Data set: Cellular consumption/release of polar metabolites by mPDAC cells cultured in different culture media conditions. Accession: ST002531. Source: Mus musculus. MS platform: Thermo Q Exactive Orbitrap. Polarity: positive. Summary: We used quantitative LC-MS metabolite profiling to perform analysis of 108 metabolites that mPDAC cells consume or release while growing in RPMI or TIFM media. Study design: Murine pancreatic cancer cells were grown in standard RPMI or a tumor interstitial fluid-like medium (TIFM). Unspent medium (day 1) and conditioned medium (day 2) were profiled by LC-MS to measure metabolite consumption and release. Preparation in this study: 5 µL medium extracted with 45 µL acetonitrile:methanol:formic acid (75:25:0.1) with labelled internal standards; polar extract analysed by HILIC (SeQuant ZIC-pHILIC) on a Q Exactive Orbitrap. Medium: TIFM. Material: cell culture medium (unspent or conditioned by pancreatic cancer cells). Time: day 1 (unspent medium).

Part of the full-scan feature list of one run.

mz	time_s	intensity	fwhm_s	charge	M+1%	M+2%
156.088	265	1.4e5	15	-	-	-
207.025	267	1.8e5	16	-	-	-
342.203	267	1.1e5	56	-	-	-
237.137	267	9.3e4	17	-	-	-
262.125	267	8.0e4	39	-	-	-
187.091	267	3.8e4	13	-	-	-
206.082	268	2.0e5	16	-	-	-
219.135	268	1.9e5	17	-	-	-
171.138	268	5.4e4	81	-	-	-
231.085	268	4.4e4	13	-	-	-
316.189	268	4.2e4	45	-	-	-
283.111	269	1.2e5	16	-	-	-
281.202	269	1.0e5	24	-	-	-
130.066	269	8.8e4	15	-	-	-
494.212	269	6.9e4	16	-	-	-
283.145	269	6.1e4	13	-	-	-
277.135	269	4.8e4	11	-	-	-
378.072	269	4.3e4	17	-	-	-
282.127	270	6.4e5	17	-	-	-
205.074	270	9.3e4	15	-	-	-
163.098	270	7.9e4	16	-	-	-
198.135	270	4.8e4	18	-	-	-
386.328	270	4.7e4	81	-	-	-
245.196	270	3.8e4	10	-	-	-
181.109	271	7.5e5	15	-	-	-
278.138	271	5.9e5	16	-	-	-
387.097	271	2.5e5	15	-	-	-
70.780	271	7.9e4	15	-	-	-
281.123	271	7.5e4	12	-	-	-
145.061	271	6.2e4	12	-	-	-
145.067	271	5.5e4	15	-	-	-
638.030	271	4.5e4	34	-	-	-
328.131	273	1.5e5	17	-	-	-
323.176	273	1.1e5	12	-	-	-
386.101	273	8.0e4	16	-	-	-
159.504	273	5.7e4	35	-	-	-
102.092	273	4.2e4	21	-	-	-
167.093	273	3.9e4	28	-	-	-
281.117	274	7.2e4	16	-	-	-
283.103	274	6.9e4	11	-	-	-
701.631	274	5.4e4	81	-	-	-
294.207	274	4.5e4	61	-	-	-
465.075	274	4.1e4	19	-	-	-
297.218	274	3.7e4	80	-	-	-
177.124	275	9.3e4	19	-	-	-
201.113	275	3.8e4	67	-	-	-
183.116	276	6.8e4	19	-	-	-
268.151	276	4.9e4	16	-	-	-
258.111	276	4.1e4	24	-	-	-
243.135	276	3.9e4	32	-	-	-
232.155	277	1.7e5	22	-	-	-
174.113	277	7.3e4	17	-	-	-
264.145	280	4.4e4	28	-	-	-
229.098	280	4.0e4	19	-	-	-
178.108	281	1.7e5	18	-	-	-
250.140	281	1.1e5	18	-	-	-
282.167	282	1.1e5	16	-	-	-
185.105	282	4.8e4	15	-	-	-
166.090	284	3.3e5	13	-	-	-
137.046	284	4.4e4	42	-	-	-
177.116	284	3.8e4	11	-	-	-
268.143	285	1.2e5	13	-	-	-
80.037	285	4.0e4	15	-	-	-
141.073	287	1.4e5	11	-	-	-
327.125	287	1.2e5	16	-	-	-
324.126	288	1.8e5	17	-	-	-
141.084	288	1.0e5	15	-	-	-
141.071	288	5.5e4	12	-	-	-
119.100	288	5.4e4	16	-	-	-
115.087	290	1.9e5	16	-	-	-
148.118	290	9.1e4	88	-	-	-
142.086	290	7.6e4	29	-	-	-
74.079	290	4.3e4	10	-	-	-
638.027	290	4.3e4	12	-	-	-
175.145	290	3.8e4	11	-	-	-
142.076	291	2.8e5	15	-	-	-
182.106	291	1.2e5	16	-	-	-
158.118	291	5.8e4	18	-	-	-
326.127	291	4.4e4	15	-	-	-
152.057	291	4.2e4	8	-	-	-
483.410	291	3.9e4	24	-	-	-
162.106	292	1.2e5	15	-	-	-
164.121	292	9.9e4	16	-	-	-
140.076	293	5.8e5	16	-	-	-
141.074	293	1.5e5	13	-	-	-
137.059	293	4.0e4	11	-	-	-
104.075	294	5.1e4	17	-	-	-
132.066	294	4.9e4	72	-	-	-
206.123	296	2.4e5	16	-	-	-
444.896	296	4.7e4	29	-	-	-
134.027	297	4.3e5	13	-	-	-
137.038	297	4.6e4	8	-	-	-
210.134	298	2.1e5	14	-	-	-
279.160	298	7.8e4	86	-	-	-
259.191	299	9.0e4	19	-	-	-
424.024	299	8.5e4	6	-	-	-
518.902	299	8.3e4	16	-	-	-
151.087	299	5.1e4	61	-	-	-
246.134	299	5.1e4	48	-	-	-
149.060	299	4.1e4	21	-	-	-
234.186	299	3.8e4	80	-	-	-
135.067	301	9.0e4	14	-	-	-
309.152	301	7.7e4	6	-	-	-
648.463	301	5.8e4	27	-	-	-
332.150	301	5.0e4	59	-	-	-
277.200	302	2.1e5	139	-	-	-
161.097	302	9.3e4	27	-	-	-
553.835	302	9.1e4	7	-	-	-
352.322	302	8.3e4	58	-	-	-
146.082	302	7.8e4	24	-	-	-
198.113	302	6.3e4	90	-	-	-
114.078	303	5.0e5	12	-	-	-
114.049	303	3.2e5	13	-	-	-
159.565	303	1.2e5	6	-	-	-
258.171	303	1.1e5	13	-	-	-
201.088	303	8.1e4	14	-	-	-
139.018	303	6.9e4	7	-	-	-
216.124	303	6.2e4	10	-	-	-
156.139	303	6.0e4	45	-	-	-
114.058	304	3.5e5	16	-	-	-
91.113	304	2.8e5	36	-	-	-
114.092	304	1.9e5	8	-	-	-
177.075	304	1.5e5	18	-	-	-
138.055	304	7.0e4	7	-	-	-
93.018	304	6.6e4	12	-	-	-
95.061	305	3.5e5	14	-	-	-
89.090	305	2.8e5	12	-	-	-
526.433	305	1.2e5	29	-	-	-
271.366	305	1.1e5	7	-	-	-
250.888	305	1.1e5	35	-	-	-
144.157	305	1.0e5	17	-	-	-
89.217	305	8.5e4	18	-	-	-
88.771	305	8.4e4	18	-	-	-
437.019	305	7.6e4	7	-	-	-
73.611	305	7.5e4	14	-	-	-
133.820	305	6.6e4	31	-	-	-
74.540	305	6.5e4	17	-	-	-
98.952	305	6.4e4	8	-	-	-
115.986	305	6.2e4	8	-	-	-
159.508	306	3.0e5	10	-	-	-
332.186	306	2.2e5	20	-	-	-
350.413	306	1.1e5	29	-	-	-
469.808	306	1.1e5	17	-	-	-
411.561	306	1.0e5	19	-	-	-
176.484	306	9.4e4	11	-	-	-
392.289	306	8.6e4	13	-	-	-
208.109	306	8.6e4	11	-	-	-
312.402	306	7.7e4	17	-	-	-
75.805	306	5.9e4	7	-	-	-
451.402	308	7.6e5	20	1	21	-
155.093	308	7.0e5	16	-	-	-
139.067	308	3.3e5	14	-	-	-
180.160	308	3.1e5	177	-	-	-
355.218	308	2.2e5	12	-	-	-
335.015	308	2.1e5	5	-	-	-
158.030	308	1.9e5	10	-	-	-
246.115	308	1.8e5	18	-	-	-
662.513	308	1.6e5	14	-	-	-
454.421	308	1.6e5	18	-	-	-
216.328	308	1.5e5	10	-	-	-
528.272	308	1.5e5	18	-	-	-
159.569	308	1.4e5	16	-	-	-
271.360	308	1.4e5	11	-	-	-
341.255	308	1.3e5	6	-	-	-
133.073	308	1.2e5	17	-	-	-
341.051	308	1.2e5	16	-	-	-
125.090	308	1.2e5	11	-	-	-
90.055	308	1.1e5	10	-	-	-
104.427	308	1.1e5	16	-	-	-
149.338	308	1.1e5	19	-	-	-
232.648	308	1.1e5	14	-	-	-
221.040	308	1.1e5	17	-	-	-
192.272	308	1.1e5	18	-	-	-
119.328	308	1.0e5	13	-	-	-
220.134	308	9.9e4	54	-	-	-
128.709	308	9.7e4	12	-	-	-
668.246	308	9.5e4	8	-	-	-
109.809	308	9.0e4	14	-	-	-
74.852	308	8.9e4	19	-	-	-
903.642	308	8.8e4	18	-	-	-
81.562	308	8.6e4	10	-	-	-
384.578	308	8.5e4	12	-	-	-
264.963	308	8.4e4	19	-	-	-
237.907	308	8.3e4	17	-	-	-
86.420	308	8.2e4	18	-	-	-
85.051	308	7.9e4	22	-	-	-
71.804	308	7.4e4	14	-	-	-
82.647	308	7.0e4	25	-	-	-
74.224	308	5.9e4	11	-	-	-
228.173	309	5.0e5	14	-	-	-
231.142	309	3.8e5	11	-	-	-
274.275	309	2.7e5	63	-	-	-
218.139	309	2.0e5	12	-	-	-
482.406	309	1.9e5	13	-	-	-
188.445	309	1.9e5	16	-	-	-
523.460	309	1.5e5	21	-	-	-
166.090	309	1.4e5	10	-	-	-
680.481	309	1.4e5	85	-	-	-
294.445	309	1.3e5	19	-	-	-
250.891	309	1.2e5	12	-	-	-
197.556	309	1.2e5	16	-	-	-
107.608	309	1.1e5	14	-	-	-
162.562	309	1.1e5	17	-	-	-
416.216	309	1.1e5	44	-	-	-
256.782	309	1.1e5	17	-	-	-
184.731	309	1.1e5	19	-	-	-
152.945	309	1.1e5	14	-	-	-
168.776	309	1.1e5	13	-	-	-
360.173	309	1.0e5	18	-	-	-
408.369	309	1.0e5	21	-	-	-
499.386	309	1.0e5	19	-	-	-
211.764	309	9.9e4	17	-	-	-
115.618	309	9.8e4	17	-	-	-
158.611	309	9.5e4	17	-	-	-
638.338	309	9.4e4	20	-	-	-
94.340	309	9.4e4	11	-	-	-
130.864	309	9.3e4	10	-	-	-
99.043	309	9.1e4	16	-	-	-
522.874	309	9.1e4	20	-	-	-
79.115	309	8.8e4	16	-	-	-
384.587	309	8.7e4	35	-	-	-
205.905	309	8.4e4	20	-	-	-
201.160	309	7.5e4	11	-	-	-
78.099	309	7.2e4	16	-	-	-
74.209	309	7.0e4	10	-	-	-
90.042	309	6.2e4	14	-	-	-
74.230	309	6.1e4	12	-	-	-
87.603	309	5.7e4	12	-	-	-
352.199	310	6.3e5	20	1	16	-
114.060	310	5.5e5	14	-	-	-
114.083	310	3.7e5	7	-	-	-
218.176	310	3.1e5	20	-	-	-
228.145	310	2.8e5	13	-	-	-
638.052	310	2.5e5	6	-	-	-
342.208	310	2.3e5	12	-	-	-
324.092	310	2.2e5	18	-	-	-
249.108	310	1.8e5	12	-	-	-
177.069	310	1.6e5	23	-	-	-
159.452	310	1.6e5	24	-	-	-
523.466	310	1.4e5	33	-	-	-
322.911	310	1.2e5	45	-	-	-
92.482	310	1.2e5	13	-	-	-
224.266	310	1.1e5	7	-	-	-
407.266	310	1.0e5	10	-	-	-
287.219	310	1.0e5	21	-	-	-
85.261	310	1.0e5	16	-	-	-
99.431	310	9.9e4	16	-	-	-
125.920	310	8.5e4	11	-	-	-
102.889	310	8.2e4	18	-	-	-
103.912	310	7.6e4	16	-	-	-
85.221	310	6.1e4	11	-	-	-
118.082	311	8.1e5	14	-	-	-
114.073	311	6.6e5	14	-	-	-
183.116	311	3.7e5	17	-	-	-
117.080	311	3.6e5	12	-	-	-
184.097	311	2.6e5	14	-	-	-
251.131	311	2.2e5	11	-	-	-
117.093	311	1.7e5	8	-	-	-
158.112	311	1.6e5	14	-	-	-
211.138	311	1.6e5	16	-	-	-
290.270	311	1.3e5	61	-	-	-
570.458	311	1.2e5	12	-	-	-
74.215	311	9.0e4	11	-	-	-
192.160	311	8.4e4	12	-	-	-
90.458	311	7.6e4	17	-	-	-
94.785	311	7.2e4	36	-	-	-
202.108	312	6.1e5	17	-	-	-
117.089	312	5.8e5	10	-	-	-
114.077	312	4.3e5	6	-	-	-
114.057	312	3.7e5	13	-	-	-
128.954	312	3.4e5	57	-	-	-
159.511	312	3.3e5	14	-	-	-
384.323	312	2.3e5	112	-	-	-
336.196	312	2.2e5	12	-	-	-
400.888	312	1.5e5	28	-	-	-
143.082	312	1.5e5	47	-	-	-
662.499	312	1.2e5	19	-	-	-
350.420	312	1.0e5	31	-	-	-
360.180	312	1.0e5	11	-	-	-
167.101	312	8.1e4	12	-	-	-
111.163	312	8.1e4	16	-	-	-
74.219	312	7.0e4	27	-	-	-
71.510	312	6.0e4	10	-	-	-
114.079	314	8.8e5	12	-	-	-
117.098	314	2.9e5	14	-	-	-
164.067	314	1.1e5	50	-	-	-
512.505	314	9.7e4	6	-	-	-
364.343	314	8.2e4	24	-	-	-
97.534	314	8.0e4	18	-	-	-
104.074	314	5.9e4	12	-	-	-
207.125	315	8.4e5	242	-	-	-
241.155	315	5.8e5	213	-	-	-
151.097	315	1.1e5	32	-	-	-
240.171	315	1.1e5	29	-	-	-
496.423	315	9.5e4	19	-	-	-
242.101	316	8.0e5	26	1	12	-
358.155	316	1.6e5	10	-	-	-
171.139	316	9.2e4	8	-	-	-
102.128	316	7.6e4	12	-	-	-
89.079	316	7.5e4	12	-	-	-
133.064	316	6.9e4	7	-	-	-
224.278	316	5.6e4	10	-	-	-
325.155	317	2.4e5	27	-	-	-
103.956	317	7.7e4	7	-	-	-
92.482	317	7.1e4	12	-	-	-
145.986	317	6.2e4	8	-	-	-
168.123	318	8.6e4	28	-	-	-
188.129	318	7.6e4	5	-	-	-
125.091	318	6.4e4	8	-	-	-
212.150	318	6.0e4	8	-	-	-
328.174	320	6.2e4	11	-	-	-
340.839	320	5.8e4	11	-	-	-
85.206	320	4.5e4	19	-	-	-
131.091	321	2.6e5	30	-	-	-
159.113	321	8.4e4	7	-	-	-
166.050	321	4.6e4	10	-	-	-
245.096	322	7.1e5	14	1	12	-
198.088	322	4.2e5	18	-	-	-
135.123	322	8.1e4	11	-	-	-
188.456	322	6.7e4	8	-	-	-
314.180	322	6.6e4	10	-	-	-
134.147	322	5.7e4	8	-	-	-
410.175	323	1.9e5	10	-	-	-
166.056	323	1.6e5	7	-	-	-
227.086	323	1.3e5	16	-	-	-
166.062	323	1.1e5	17	-	-	-
352.322	323	9.3e4	19	-	-	-
681.483	323	5.5e4	10	-	-	-
153.142	324	3.4e5	14	-	-	-
166.072	324	2.0e5	17	-	-	-
144.102	324	1.1e5	31	-	-	-
556.365	324	1.0e5	14	-	-	-
171.077	324	9.4e4	23	-	-	-
253.196	324	9.3e4	10	-	-	-
392.289	324	9.2e4	29	-	-	-
204.124	324	9.1e4	23	-	-	-
246.171	324	9.0e4	19	-	-	-
200.129	324	8.7e4	20	-	-	-
586.857	324	8.4e4	24	-	-	-
168.077	324	8.0e4	19	-	-	-
250.043	324	7.9e4	20	-	-	-
187.108	324	7.9e4	11	-	-	-
123.041	324	7.0e4	23	-	-	-
140.119	324	6.7e4	7	-	-	-
208.109	324	6.0e4	18	-	-	-
135.115	324	5.2e4	11	-	-	-
166.981	324	4.9e4	10	-	-	-
128.108	326	5.4e5	14	-	-	-
103.054	326	3.4e5	7	-	-	-
210.051	326	3.1e5	18	-	-	-
424.002	326	2.4e5	11	-	-	-
315.159	326	1.9e5	13	-	-	-
159.509	326	1.8e5	17	-	-	-
158.118	326	1.6e5	17	-	-	-
91.055	326	1.6e5	17	-	-	-
214.100	326	1.6e5	16	-	-	-
77.039	326	1.5e5	8	-	-	-
354.337	326	1.5e5	30	-	-	-
306.182	326	1.4e5	36	-	-	-
331.166	326	1.3e5	7	-	-	-
198.113	326	1.2e5	29	-	-	-
245.150	326	1.1e5	17	-	-	-
385.198	326	1.0e5	14	-	-	-
107.050	326	9.7e4	16	-	-	-
459.287	326	8.5e4	14	-	-	-
548.299	326	7.8e4	13	-	-	-
828.733	326	7.5e4	19	-	-	-
149.024	326	7.3e4	28	-	-	-
300.203	326	6.8e4	16	-	-	-
196.081	326	6.2e4	10	-	-	-
111.505	326	5.7e4	8	-	-	-
87.603	326	5.1e4	10	-	-	-
90.043	326	4.5e4	8	-	-	-
115.945	326	4.5e4	11	-	-	-
113.241	326	4.1e4	8	-	-	-
151.087	326	4.0e4	8	-	-	-
404.219	327	8.2e5	13	1	32	-
190.087	327	6.7e5	16	1	15	-
149.060	327	5.2e5	16	1	13	-
144.081	327	3.6e5	17	-	-	-
503.422	327	3.0e5	14	-	-	-
668.186	327	1.2e5	19	-	-	-
169.094	327	1.2e5	8	-	-	-
146.118	327	9.6e4	17	-	-	-
189.124	327	9.1e4	24	-	-	-
135.076	327	8.3e4	17	-	-	-
199.145	327	8.2e4	26	-	-	-
138.048	327	8.1e4	10	-	-	-
115.991	327	6.8e4	12	-	-	-
301.950	327	6.1e4	14	-	-	-
318.302	327	6.1e4	11	-	-	-
391.962	327	5.7e4	14	-	-	-
85.202	327	5.3e4	19	-	-	-
90.458	327	4.4e4	10	-	-	-
98.953	327	4.2e4	11	-	-	-
214.092	328	8.5e5	18	-	-	-
167.084	328	6.2e5	16	-	-	-
234.078	328	6.1e5	16	-	-	-
131.050	328	5.8e5	17	1	16	-
377.175	328	5.1e5	12	1	26	-
